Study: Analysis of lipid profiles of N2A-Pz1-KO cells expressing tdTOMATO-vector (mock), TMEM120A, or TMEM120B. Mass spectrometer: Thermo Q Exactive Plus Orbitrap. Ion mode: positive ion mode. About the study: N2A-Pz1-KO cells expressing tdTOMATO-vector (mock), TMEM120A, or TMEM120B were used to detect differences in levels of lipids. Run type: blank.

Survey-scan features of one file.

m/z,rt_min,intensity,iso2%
818.6193,10.02,1.4e4,-
437.2872,10.03,1.4e4,-
462.2442,10.04,2.0e4,-
541.4502,10.06,4.0e4,-
378.3209,10.06,1.7e4,-
770.4513,10.06,2.0e4,-
686.3574,10.06,1.9e4,-
307.2629,10.07,2.1e4,-
557.4131,10.08,2.3e4,-
317.2683,10.08,1.9e4,-
315.2891,10.11,2.3e4,-
309.2785,10.11,1.9e4,-
774.5930,10.11,1.7e4,-
535.4000,10.12,2.4e4,-
318.2999,10.13,5.0e4,-
338.2741,10.13,3.4e4,-
350.2171,10.13,1.5e4,-
332.2791,10.15,4.7e4,-
316.2559,10.15,1.6e4,-
756.4359,10.15,1.5e4,-
454.4615,10.15,1.4e4,-
311.2548,10.16,5.0e4,-
453.3975,10.16,4.9e4,-
360.3468,10.16,4.7e4,-
305.2469,10.16,3.2e4,-
322.2711,10.17,1.8e4,-
417.3022,10.17,1.6e4,-
376.3781,10.17,1.5e4,-
567.9132,10.17,1.3e4,-
353.3410,10.18,4.1e4,-
758.3781,10.18,1.6e4,-
325.3209,10.18,1.5e4,-
315.2637,10.18,1.5e4,-
432.2801,10.18,1.4e4,-
426.3056,10.18,1.4e4,-
561.9159,10.18,1.3e4,-
696.3777,10.19,5.3e4,-
654.8327,10.19,2.5e4,-
457.3493,10.19,2.2e4,-
330.1973,10.19,2.0e4,-
